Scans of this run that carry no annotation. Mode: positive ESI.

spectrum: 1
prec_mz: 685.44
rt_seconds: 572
peaks:
  158.97: 72
  226.95: 298
  362.92: 188
  436.90: 69
  483.77: 65
  498.90: 67
  516.95: 73
  566.89: 130
  618.76: 67
  683.44: 92
  683.59: 117
  683.73: 70
  685.43: 1000
  685.58: 72

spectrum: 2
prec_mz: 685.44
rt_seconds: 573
peaks:
  144.92: 106
  158.96: 101
  184.89: 101
  226.95: 278
  329.25: 101
  430.92: 99
  456.84: 94
  498.91: 97
  521.40: 103
  621.44: 94
  634.85: 101
  682.64: 106
  685.43: 1000
  685.61: 156

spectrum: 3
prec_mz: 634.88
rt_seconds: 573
peaks:
  147.96: 82
  158.96: 729
  159.96: 105
  184.88: 88
  226.95: 1000
  260.01: 82
  294.93: 122
  326.88: 88
  362.93: 387
  394.88: 86
  430.91: 504
  430.97: 86
  498.90: 288
  601.57: 86

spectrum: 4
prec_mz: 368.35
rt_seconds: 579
peaks:
  130.09: 44
  184.89: 50
  252.87: 48
  282.32: 810
  283.31: 187
  284.33: 57
  308.33: 80
  309.33: 83
  312.32: 57
  324.33: 46
  326.34: 413
  327.34: 197
  368.35: 1000
  368.42: 68

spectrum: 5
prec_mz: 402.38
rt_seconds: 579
peaks:
  119.08: 63
  132.08: 77
  150.09: 142
  197.99: 84
  226.97: 68
  264.13: 65
  264.93: 80
  296.21: 89
  337.15: 70
  399.28: 79
  399.30: 65
  402.19: 73
  402.30: 86
  402.37: 1000

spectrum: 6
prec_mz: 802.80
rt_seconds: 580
peaks:
  68.87: 100
  149.13: 96
  158.96: 157
  164.14: 104
  226.95: 1000
  247.13: 86
  362.92: 248
  430.92: 282
  470.33: 86
  498.90: 248
  585.49: 94
  669.17: 121
  702.91: 96
  799.72: 98

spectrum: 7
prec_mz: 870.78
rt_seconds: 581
peaks:
  158.96: 284
  226.95: 1000
  227.96: 73
  294.94: 74
  362.93: 256
  397.45: 74
  402.38: 73
  430.92: 228
  566.90: 217
  592.27: 180
  593.29: 109
  603.26: 74
  702.86: 106
  867.57: 107

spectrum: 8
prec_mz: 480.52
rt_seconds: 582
peaks:
  226.95: 25
  228.23: 51
  232.13: 19
  240.27: 23
  256.26: 88
  257.27: 23
  284.30: 24
  393.06: 18
  441.12: 31
  445.77: 19
  478.50: 34
  480.45: 19
  480.51: 1000
  480.61: 21

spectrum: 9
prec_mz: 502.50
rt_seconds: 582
peaks:
  138.09: 47
  158.96: 65
  184.89: 46
  226.95: 141
  228.95: 48
  253.87: 53
  299.02: 47
  362.94: 68
  367.86: 48
  388.84: 46
  389.89: 52
  500.28: 46
  500.52: 129
  502.50: 1000

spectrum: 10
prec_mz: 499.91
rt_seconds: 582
peaks:
  158.96: 116
  226.95: 1000
  227.96: 120
  228.95: 124
  266.11: 70
  268.02: 73
  294.94: 155
  362.92: 409
  388.84: 105
  388.88: 74
  430.92: 84
  496.57: 120
  496.62: 94
  500.29: 86

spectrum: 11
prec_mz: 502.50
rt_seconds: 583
peaks:
  184.89: 27
  226.95: 69
  252.91: 25
  298.97: 28
  366.90: 37
  373.20: 35
  402.38: 27
  411.92: 30
  464.35: 26
  499.24: 44
  499.35: 25
  500.35: 25
  500.52: 114
  502.50: 1000

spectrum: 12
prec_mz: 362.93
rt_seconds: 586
peaks:
  60.92: 43
  158.96: 649
  160.98: 63
  173.11: 42
  176.97: 45
  195.33: 55
  226.35: 40
  226.95: 1000
  227.00: 45
  227.95: 47
  361.21: 69
  361.23: 90
  363.24: 79
  363.31: 46

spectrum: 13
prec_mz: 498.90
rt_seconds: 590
peaks:
  158.97: 162
  226.95: 1000
  227.95: 50
  228.95: 55
  230.93: 44
  252.87: 42
  294.94: 99
  362.92: 213
  430.91: 44
  495.57: 183
  496.31: 43
  496.57: 119
  496.83: 46

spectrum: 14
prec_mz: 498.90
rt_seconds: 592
peaks:
  130.31: 49
  158.97: 103
  159.97: 50
  184.89: 90
  200.87: 74
  226.95: 1000
  294.94: 171
  362.93: 190
  388.84: 70
  432.94: 60
  495.57: 214
  496.57: 241
  496.82: 70
  497.32: 53

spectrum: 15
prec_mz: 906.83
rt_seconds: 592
peaks:
  226.95: 1000
  294.94: 121
  362.93: 174
  430.91: 81
  432.93: 61
  498.91: 77
  566.89: 136
  634.88: 104
  702.87: 74
  703.86: 61
  770.86: 139
  771.85: 76
  837.59: 70
  903.57: 64

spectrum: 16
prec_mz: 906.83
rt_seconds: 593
peaks:
  158.96: 129
  174.94: 104
  226.95: 1000
  294.94: 143
  362.93: 269
  389.28: 85
  393.29: 78
  430.92: 153
  498.90: 262
  566.89: 109
  634.88: 332
  667.88: 83
  702.86: 194
  770.86: 239

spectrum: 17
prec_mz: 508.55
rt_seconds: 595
peaks:
  95.08: 55
  128.95: 52
  139.14: 56
  159.97: 59
  178.08: 77
  184.21: 59
  256.27: 134
  257.27: 126
  284.30: 92
  371.17: 70
  374.93: 56
  506.53: 81
  508.55: 1000
  508.65: 54

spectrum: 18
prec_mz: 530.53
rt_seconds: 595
peaks:
  158.96: 303
  226.95: 550
  266.64: 74
  280.28: 64
  294.94: 71
  333.15: 69
  430.93: 71
  447.91: 71
  458.41: 100
  498.91: 66
  527.32: 73
  528.55: 171
  530.42: 82
  530.53: 1000

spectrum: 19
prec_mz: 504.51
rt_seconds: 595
peaks:
  202.91: 100
  222.19: 96
  226.96: 144
  252.27: 94
  284.30: 163
  388.85: 165
  424.46: 109
  437.24: 113
  502.31: 90
  502.49: 1000
  502.61: 96
  504.31: 197
  504.51: 567
  504.81: 107

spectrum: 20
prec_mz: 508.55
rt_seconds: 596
peaks:
  256.27: 125
  257.26: 36
  284.29: 59
  285.30: 55
  302.00: 42
  306.91: 36
  312.34: 35
  347.63: 40
  449.29: 34
  471.11: 37
  506.45: 37
  506.53: 38
  508.55: 1000
  508.87: 37

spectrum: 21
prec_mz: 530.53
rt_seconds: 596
peaks:
  61.37: 45
  190.92: 51
  226.95: 435
  271.90: 47
  308.21: 57
  332.14: 52
  362.93: 59
  407.39: 55
  430.91: 77
  528.50: 53
  528.54: 77
  530.52: 1000
  530.81: 55
  530.84: 64

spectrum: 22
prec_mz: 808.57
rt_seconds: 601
peaks:
  44.95: 70
  100.25: 83
  146.12: 1000
  147.12: 118
  226.95: 310
  227.95: 63
  265.96: 63
  269.85: 65
  362.92: 131
  366.91: 65
  430.91: 94
  447.92: 63
  567.02: 64
  709.23: 61

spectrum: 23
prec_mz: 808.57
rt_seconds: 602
peaks:
  50.12: 90
  146.12: 1000
  147.09: 134
  147.13: 84
  158.96: 132
  200.95: 87
  226.95: 412
  313.15: 85
  362.93: 85
  430.91: 141
  498.90: 176
  606.40: 89
  770.84: 92
  805.00: 77

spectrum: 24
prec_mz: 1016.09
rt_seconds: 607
peaks:
  158.96: 87
  226.95: 320
  317.21: 84
  352.24: 76
  421.89: 85
  430.91: 74
  451.88: 73
  489.82: 74
  491.40: 73
  508.54: 1000
  509.54: 622
  510.56: 85
  566.88: 69
  745.51: 84

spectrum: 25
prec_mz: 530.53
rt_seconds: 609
peaks:
  158.96: 21
  226.95: 181
  290.74: 13
  294.94: 13
  362.93: 17
  363.93: 10
  434.36: 12
  460.92: 9
  528.51: 9
  528.55: 29
  530.37: 13
  530.52: 1000
  530.68: 9
  530.79: 11

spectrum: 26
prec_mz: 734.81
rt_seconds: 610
peaks:
  158.96: 421
  226.95: 1000
  294.94: 186
  325.88: 90
  362.93: 370
  430.92: 503
  437.17: 88
  473.73: 106
  498.90: 131
  530.52: 88
  566.87: 110
  634.89: 125
  698.98: 88
  731.59: 86

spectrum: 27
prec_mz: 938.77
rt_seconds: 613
peaks:
  69.44: 92
  158.96: 90
  172.11: 86
  224.86: 134
  226.95: 1000
  352.91: 90
  362.94: 184
  430.92: 102
  432.93: 100
  498.89: 96
  525.82: 98
  566.89: 84
  635.88: 121
  702.86: 115

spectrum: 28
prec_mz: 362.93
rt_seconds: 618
peaks:
  90.98: 52
  122.67: 45
  158.96: 512
  159.96: 44
  226.95: 1000
  227.95: 109
  360.13: 61
  362.70: 49
  363.25: 96

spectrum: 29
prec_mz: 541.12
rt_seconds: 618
peaks:
  109.94: 80
  129.99: 69
  132.99: 85
  184.89: 75
  265.03: 77
  270.97: 71
  282.31: 69
  429.54: 69
  430.91: 75
  439.53: 71
  492.55: 80
  493.55: 69
  538.57: 123
  541.12: 1000

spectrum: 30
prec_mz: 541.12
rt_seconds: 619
peaks:
  158.96: 78
  200.96: 73
  226.95: 109
  254.31: 89
  270.97: 153
  336.93: 157
  362.92: 96
  401.99: 84
  504.85: 74
  507.81: 71
  538.59: 210
  539.60: 131
  541.12: 1000
  541.32: 76

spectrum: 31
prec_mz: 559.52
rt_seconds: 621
peaks:
  226.95: 115
  362.92: 66
  420.88: 66
  489.97: 98
  491.49: 70
  496.31: 82
  526.32: 91
  553.34: 68
  556.53: 101
  557.10: 106
  557.37: 70
  559.38: 247
  559.52: 1000
  559.62: 73

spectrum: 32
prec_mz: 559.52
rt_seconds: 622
peaks:
  158.96: 82
  216.92: 50
  226.95: 44
  243.94: 51
  354.91: 93
  430.91: 48
  488.13: 53
  555.84: 44
  557.34: 46
  557.42: 45
  559.38: 168
  559.42: 68
  559.52: 1000
  559.73: 48

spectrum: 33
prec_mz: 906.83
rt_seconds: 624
peaks:
  226.95: 1000
  294.94: 74
  347.27: 66
  362.92: 192
  430.92: 328
  431.91: 97
  498.89: 80
  634.88: 356
  702.87: 294
  703.87: 77
  770.85: 290
  771.85: 68
  838.83: 93
  906.85: 65

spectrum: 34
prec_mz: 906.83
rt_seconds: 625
peaks:
  158.96: 212
  226.95: 1000
  362.93: 276
  399.22: 96
  430.92: 176
  498.90: 308
  542.06: 95
  566.89: 275
  567.89: 106
  634.87: 458
  635.89: 87
  702.86: 299
  770.84: 269
  906.86: 117

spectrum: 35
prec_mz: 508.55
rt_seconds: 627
peaks:
  256.26: 94
  284.30: 45
  285.30: 43
  333.09: 35
  340.37: 35
  399.02: 34
  434.26: 41
  498.90: 39
  505.08: 36
  505.29: 43
  506.49: 39
  506.54: 49
  508.44: 37
  508.55: 1000

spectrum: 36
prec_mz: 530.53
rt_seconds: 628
peaks:
  109.03: 65
  158.96: 84
  190.91: 60
  202.87: 68
  221.04: 63
  226.95: 287
  259.91: 50
  308.19: 78
  362.93: 80
  364.93: 59
  420.81: 51
  465.78: 52
  528.56: 125
  530.53: 1000

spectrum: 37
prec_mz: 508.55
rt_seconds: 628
peaks:
  158.16: 49
  158.96: 71
  226.72: 47
  226.95: 78
  256.27: 91
  284.29: 101
  285.30: 45
  365.80: 44
  423.88: 45
  441.85: 44
  488.84: 46
  505.27: 43
  505.49: 57
  508.55: 1000

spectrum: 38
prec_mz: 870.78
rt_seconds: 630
peaks:
  158.96: 296
  226.95: 1000
  342.05: 82
  362.93: 114
  430.91: 479
  498.90: 237
  566.89: 142
  588.74: 78
  593.30: 100
  634.87: 98
  699.27: 95
  702.86: 113
  867.64: 116
  867.80: 113

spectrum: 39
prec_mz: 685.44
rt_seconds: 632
peaks:
  219.17: 44
  226.95: 149
  290.28: 56
  325.01: 45
  430.91: 87
  437.19: 60
  446.90: 45
  447.90: 60
  498.92: 90
  638.90: 49
  669.95: 48
  682.46: 44
  683.58: 129
  685.43: 1000

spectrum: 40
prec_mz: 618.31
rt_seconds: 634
peaks:
  226.95: 145
  315.06: 838
  317.06: 486
  333.07: 1000
  334.07: 206
  335.07: 303
  521.22: 909
  522.22: 256
  523.22: 290
  524.22: 149
  577.29: 677
  578.29: 327
  579.28: 533
  618.29: 99

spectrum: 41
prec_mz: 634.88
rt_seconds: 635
peaks:
  158.96: 248
  226.95: 1000
  292.97: 55
  294.94: 94
  362.93: 883
  430.91: 592
  431.92: 179
  498.90: 205
  499.91: 95
  566.88: 106
  590.59: 55
  599.36: 56
  634.69: 58
  634.88: 72

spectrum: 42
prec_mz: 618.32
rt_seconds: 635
peaks:
  315.06: 502
  316.06: 180
  317.06: 285
  333.07: 1000
  334.07: 161
  335.06: 352
  521.22: 799
  522.23: 334
  523.22: 400
  524.22: 124
  577.29: 548
  578.29: 295
  579.28: 313
  580.29: 164

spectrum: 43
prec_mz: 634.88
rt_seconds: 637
peaks:
  90.98: 62
  158.96: 398
  226.95: 751
  227.95: 87
  294.94: 177
  362.93: 1000
  363.93: 127
  364.93: 72
  430.91: 963
  431.91: 81
  432.91: 87
  498.90: 238
  566.89: 129
  634.70: 84

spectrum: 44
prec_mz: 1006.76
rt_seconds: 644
peaks:
  226.95: 1000
  294.94: 174
  350.88: 93
  352.89: 97
  362.93: 168
  498.91: 141
  634.88: 141
  669.02: 93
  702.86: 132
  770.87: 101
  838.85: 106
  1002.76: 130
  1003.74: 97
  1004.76: 97

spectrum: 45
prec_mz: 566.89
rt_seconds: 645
peaks:
  158.96: 382
  159.00: 53
  226.03: 57
  226.95: 1000
  294.94: 313
  327.35: 51
  362.93: 868
  363.93: 81
  364.93: 51
  430.91: 707
  431.91: 91
  564.61: 120
  566.62: 101
  566.89: 109

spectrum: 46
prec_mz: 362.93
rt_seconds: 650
peaks:
  90.98: 46
  158.96: 421
  159.97: 56
  226.95: 1000
  360.32: 41
  361.20: 46

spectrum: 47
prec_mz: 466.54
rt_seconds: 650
peaks:
  158.96: 89
  226.95: 123
  228.95: 67
  230.94: 103
  242.28: 111
  246.97: 96
  260.04: 80
  280.94: 65
  371.80: 76
  423.17: 69
  464.25: 73
  464.51: 67
  466.54: 1000
  466.80: 102

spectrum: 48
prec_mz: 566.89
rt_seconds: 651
peaks:
  158.96: 242
  226.95: 1000
  294.94: 115
  362.93: 609
  363.93: 67
  430.91: 382
  431.92: 128
  498.90: 43
  522.56: 48
  523.55: 45
  566.59: 44
  566.63: 97

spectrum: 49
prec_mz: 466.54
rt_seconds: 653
peaks:
  200.08: 88
  226.95: 395
  242.29: 109
  254.28: 86
  256.06: 83
  265.97: 86
  275.77: 106
  363.92: 119
  392.95: 88
  449.35: 90
  464.30: 86
  464.54: 129
  466.28: 88
  466.53: 1000

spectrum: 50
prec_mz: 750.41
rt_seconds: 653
peaks:
  158.96: 160
  226.95: 260
  331.17: 70
  362.93: 70
  427.32: 60
  566.89: 66
  693.34: 143
  702.87: 62
  709.38: 1000
  710.38: 725
  711.38: 439
  712.39: 199
  713.39: 95
  748.88: 77

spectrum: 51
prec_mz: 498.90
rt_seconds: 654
peaks:
  60.54: 49
  158.96: 277
  217.10: 50
  226.95: 1000
  228.97: 64
  252.88: 52
  294.94: 99
  300.32: 56
  362.92: 187
  386.87: 55
  430.92: 255
  495.57: 81
  496.31: 50
  498.83: 64

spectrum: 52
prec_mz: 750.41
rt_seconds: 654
peaks:
  226.95: 72
  693.35: 61
  694.36: 50
  709.38: 1000
  710.38: 452
  711.38: 494
  712.38: 228

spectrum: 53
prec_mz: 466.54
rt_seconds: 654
peaks:
  124.90: 64
  158.96: 59
  226.95: 115
  240.74: 78
  242.28: 146
  268.03: 56
  352.80: 65
  353.17: 59
  429.38: 61
  430.91: 82
  451.84: 72
  463.18: 74
  464.53: 61
  466.53: 1000

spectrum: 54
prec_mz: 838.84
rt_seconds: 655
peaks:
  78.81: 48
  176.98: 59
  223.14: 61
  226.95: 1000
  362.93: 165
  430.91: 232
  498.90: 83
  528.33: 52
  566.89: 240
  634.88: 203
  702.87: 338
  703.88: 119
  770.84: 113
  836.53: 65

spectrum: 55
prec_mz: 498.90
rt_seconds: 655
peaks:
  226.85: 51
  226.95: 1000
  227.96: 72
  294.94: 122
  362.93: 294
  430.91: 41
  495.57: 96
  496.05: 41
  496.57: 106
  497.35: 61
  498.90: 59

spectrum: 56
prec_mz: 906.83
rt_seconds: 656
peaks:
  158.96: 270
  226.95: 1000
  271.20: 109
  333.21: 105
  362.93: 213
  430.91: 172
  498.90: 291
  566.89: 143
  634.88: 395
  702.87: 504
  770.84: 309
  771.86: 123
  838.84: 94
  904.57: 133

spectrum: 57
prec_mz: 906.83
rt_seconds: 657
peaks:
  158.96: 118
  226.95: 1000
  227.95: 49
  228.95: 73
  362.93: 176
  363.93: 63
  430.91: 67
  498.90: 138
  566.88: 136
  634.87: 187
  636.88: 60
  702.86: 101
  770.85: 191
  838.85: 50

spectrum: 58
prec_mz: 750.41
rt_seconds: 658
peaks:
  709.38: 1000
  710.38: 357
  711.38: 433
  712.38: 139

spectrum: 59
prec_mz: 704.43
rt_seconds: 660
peaks:
  147.11: 177
  149.09: 119
  158.96: 239
  226.95: 687
  289.10: 475
  345.16: 637
  346.16: 222
  361.14: 163
  362.92: 289
  401.22: 173
  430.91: 503
  498.90: 128
  566.89: 219
  704.42: 1000

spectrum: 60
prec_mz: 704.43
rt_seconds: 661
peaks:
  147.12: 195
  158.96: 213
  226.95: 540
  289.10: 299
  305.08: 103
  345.16: 554
  346.17: 135
  361.14: 147
  362.93: 295
  401.22: 189
  430.92: 361
  498.90: 112
  566.88: 154
  704.42: 1000

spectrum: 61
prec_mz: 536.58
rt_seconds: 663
peaks:
  90.98: 43
  254.28: 47
  270.31: 46
  284.30: 104
  285.30: 64
  301.20: 46
  404.92: 45
  457.03: 48
  520.54: 46
  533.35: 76
  533.83: 105
  534.56: 104
  536.58: 1000
  536.67: 49

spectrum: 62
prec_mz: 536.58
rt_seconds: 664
peaks:
  226.94: 57
  254.26: 31
  265.96: 49
  275.81: 36
  284.29: 115
  368.40: 34
  430.91: 39
  533.46: 30
  533.49: 36
  533.88: 30
  534.32: 30
  534.56: 114
  536.42: 37
  536.57: 1000

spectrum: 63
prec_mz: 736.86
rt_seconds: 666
peaks:
  158.96: 151
  226.95: 1000
  228.95: 155
  294.93: 86
  362.93: 167
  425.96: 83
  430.91: 264
  431.91: 94
  498.90: 83
  566.88: 108
  566.94: 97
  634.87: 101
  636.92: 85
  736.49: 113

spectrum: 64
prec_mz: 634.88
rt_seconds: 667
peaks:
  122.02: 85
  158.96: 768
  160.96: 115
  226.95: 1000
  226.99: 83
  227.95: 85
  289.89: 83
  292.99: 82
  294.94: 106
  362.92: 791
  430.91: 729
  498.91: 82
  558.57: 80
  599.36: 72

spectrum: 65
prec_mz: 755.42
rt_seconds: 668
peaks:
  695.34: 61
  710.38: 387
  711.38: 1000
  712.38: 569
  713.38: 181
  714.39: 48

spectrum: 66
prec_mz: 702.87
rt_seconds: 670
peaks:
  147.12: 53
  158.97: 198
  226.95: 422
  294.94: 53
  305.08: 52
  345.16: 101
  348.07: 43
  361.14: 47
  362.93: 215
  430.92: 1000
  431.92: 76
  498.90: 203
  566.89: 163
  702.86: 46

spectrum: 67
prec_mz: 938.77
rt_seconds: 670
peaks:
  226.95: 1000
  305.21: 102
  362.93: 211
  430.92: 376
  462.91: 107
  498.91: 136
  566.89: 218
  587.38: 116
  626.81: 104
  634.87: 268
  667.83: 131
  770.85: 184
  839.09: 107
  915.72: 118

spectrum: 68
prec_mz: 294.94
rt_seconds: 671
peaks:
  45.49: 50
  90.97: 76
  158.96: 1000
  159.97: 147
  160.97: 55
  161.14: 43
  161.99: 48
  181.95: 44
  226.95: 560
  228.95: 45
  274.22: 45
  293.11: 67
  293.14: 87
  293.20: 60

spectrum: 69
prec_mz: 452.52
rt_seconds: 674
peaks:
  142.94: 59
  158.96: 71
  178.99: 84
  180.99: 59
  200.95: 60
  226.95: 140
  246.93: 69
  261.02: 99
  423.44: 57
  449.43: 80
  452.28: 111
  452.52: 1000
  452.61: 71
  452.79: 81

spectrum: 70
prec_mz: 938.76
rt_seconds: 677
peaks:
  158.96: 170
  226.95: 1000
  277.18: 79
  362.93: 348
  430.91: 229
  498.91: 122
  605.51: 84
  634.87: 304
  702.87: 156
  703.86: 161
  770.85: 283
  802.80: 150
  804.84: 107
  842.96: 86

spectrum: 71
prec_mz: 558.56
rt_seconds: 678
peaks:
  216.92: 23
  226.95: 27
  280.33: 17
  283.23: 22
  284.92: 17
  302.28: 20
  352.90: 22
  362.92: 22
  555.35: 34
  555.57: 22
  555.85: 18
  556.34: 33
  556.55: 49
  558.56: 1000

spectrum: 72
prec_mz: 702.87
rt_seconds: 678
peaks:
  158.96: 505
  226.95: 1000
  227.95: 76
  294.94: 136
  345.16: 108
  362.92: 274
  401.22: 73
  430.91: 782
  431.92: 111
  498.89: 248
  566.89: 153
  567.89: 76
  634.87: 130
  700.48: 67

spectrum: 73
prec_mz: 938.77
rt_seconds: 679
peaks:
  158.97: 179
  226.95: 1000
  294.93: 109
  301.18: 122
  362.92: 293
  430.91: 109
  498.90: 231
  503.07: 95
  533.28: 101
  566.89: 225
  634.88: 217
  770.86: 101
  802.77: 120
  838.88: 113

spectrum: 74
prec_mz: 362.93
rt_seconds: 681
peaks:
  46.93: 70
  132.82: 72
  156.99: 158
  158.96: 813
  161.01: 63
  226.95: 1000
  227.96: 54
  295.95: 75
  307.11: 84
  328.62: 75
  360.18: 73
  361.37: 84
  363.17: 97
  363.25: 66

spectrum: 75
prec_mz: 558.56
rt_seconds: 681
peaks:
  158.96: 75
  206.97: 47
  216.92: 81
  289.91: 46
  308.31: 50
  349.39: 52
  352.90: 121
  362.92: 90
  399.26: 56
  488.77: 50
  517.51: 60
  529.05: 46
  556.54: 63
  558.56: 1000

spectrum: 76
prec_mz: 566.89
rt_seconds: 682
peaks:
  158.96: 556
  226.95: 1000
  242.24: 63
  254.29: 73
  292.97: 65
  294.94: 184
  362.92: 631
  363.92: 113
  430.91: 269
  480.55: 65
  522.59: 89
  564.35: 76
  564.48: 94
  566.62: 162

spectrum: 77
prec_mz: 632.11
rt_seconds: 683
peaks:
  158.96: 363
  226.95: 1000
  227.96: 131
  294.76: 86
  294.93: 160
  362.92: 690
  430.91: 594
  463.90: 83
  498.90: 161
  536.58: 156
  566.90: 97
  566.97: 112
  583.43: 99
  632.11: 214

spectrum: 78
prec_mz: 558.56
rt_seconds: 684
peaks:
  226.95: 132
  376.59: 26
  420.89: 39
  421.89: 28
  430.92: 23
  448.08: 28
  499.24: 23
  529.89: 28
  555.35: 43
  555.38: 35
  555.84: 30
  556.55: 45
  558.38: 25
  558.56: 1000

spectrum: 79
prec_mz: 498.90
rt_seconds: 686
peaks:
  83.98: 42
  103.74: 43
  134.89: 49
  158.96: 168
  222.86: 44
  226.95: 1000
  362.93: 163
  416.96: 47
  430.91: 100
  453.35: 43
  496.54: 44
  496.82: 41
  498.84: 49
  499.30: 53

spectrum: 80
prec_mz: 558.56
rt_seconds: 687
peaks:
  148.93: 60
  180.98: 59
  226.95: 166
  226.98: 53
  323.71: 65
  326.87: 57
  355.07: 55
  425.28: 65
  429.37: 73
  535.76: 67
  555.84: 67
  556.40: 66
  558.56: 1000
  558.75: 72

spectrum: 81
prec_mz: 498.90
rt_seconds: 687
peaks:
  90.97: 54
  158.96: 141
  226.95: 1000
  227.95: 86
  228.96: 45
  294.94: 68
  362.93: 198
  495.57: 43
  496.32: 62
  496.54: 54

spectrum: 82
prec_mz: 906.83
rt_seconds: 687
peaks:
  132.96: 80
  158.96: 298
  226.95: 1000
  227.96: 85
  294.94: 151
  362.93: 350
  430.92: 165
  498.90: 290
  566.90: 147
  634.88: 370
  702.86: 258
  770.85: 335
  838.83: 103
  906.82: 83

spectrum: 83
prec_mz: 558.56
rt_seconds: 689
peaks:
  200.95: 41
  216.92: 40
  226.95: 67
  266.96: 47
  288.95: 40
  352.80: 44
  371.15: 46
  420.87: 52
  493.08: 48
  513.37: 41
  514.40: 41
  555.35: 65
  556.54: 50
  558.56: 1000

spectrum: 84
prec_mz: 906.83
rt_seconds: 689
peaks:
  158.96: 89
  226.95: 1000
  242.93: 80
  294.94: 179
  362.93: 300
  430.92: 200
  437.20: 70
  498.91: 101
  566.89: 126
  634.87: 227
  636.88: 101
  702.86: 221
  770.85: 164
  906.83: 130

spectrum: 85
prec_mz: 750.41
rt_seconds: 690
peaks:
  226.95: 85
  256.97: 42
  294.93: 47
  362.93: 49
  655.30: 41
  693.35: 44
  695.37: 64
  709.38: 1000
  710.38: 521
  711.38: 521
  712.38: 167
  713.38: 74
  750.41: 62
  750.51: 55

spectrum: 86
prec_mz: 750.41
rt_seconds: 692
peaks:
  226.95: 77
  430.92: 43
  653.31: 49
  693.36: 44
  709.38: 1000
  710.38: 450
  711.38: 485
  712.38: 186
  713.38: 87
  748.86: 42
  750.42: 50

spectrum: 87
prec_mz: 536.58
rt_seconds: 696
peaks:
  158.96: 25
  188.10: 28
  226.95: 50
  255.28: 26
  284.29: 175
  359.91: 27
  493.55: 32
  500.25: 28
  533.36: 38
  533.58: 29
  533.84: 35
  534.56: 78
  536.58: 1000
  536.77: 39

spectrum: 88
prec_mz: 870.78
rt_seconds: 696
peaks:
  136.04: 93
  158.96: 175
  226.95: 1000
  336.95: 104
  342.92: 95
  362.93: 350
  430.91: 420
  498.91: 345
  534.27: 95
  566.89: 184
  592.28: 150
  634.89: 104
  702.86: 299
  770.83: 170

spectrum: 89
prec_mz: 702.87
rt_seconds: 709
peaks:
  158.97: 440
  214.01: 43
  226.95: 1000
  230.01: 43
  289.10: 60
  294.94: 95
  297.00: 46
  362.92: 184
  364.94: 41
  430.92: 644
  498.89: 70
  566.89: 113
  634.87: 88
  702.79: 45

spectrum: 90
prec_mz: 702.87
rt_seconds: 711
peaks:
  158.96: 416
  226.95: 827
  227.96: 170
  294.94: 128
  305.09: 92
  345.17: 137
  362.93: 661
  430.91: 1000
  431.92: 103
  498.90: 192
  566.89: 159
  634.89: 105
  663.46: 87
  702.86: 139

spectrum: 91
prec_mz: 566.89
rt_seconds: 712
peaks:
  90.98: 72
  158.96: 452
  226.95: 895
  257.08: 72
  268.30: 145
  282.34: 78
  294.94: 262
  362.93: 1000
  363.94: 162
  430.91: 501
  498.90: 85
  525.43: 142
  564.60: 73
  566.64: 104

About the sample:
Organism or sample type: Cyanobacteria
Acquired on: maXis
Preparation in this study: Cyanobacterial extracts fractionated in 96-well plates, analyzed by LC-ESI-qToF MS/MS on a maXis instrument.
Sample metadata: method: LC-ESI-qToF MS/MS, maXis
Study: Cyanobacteria
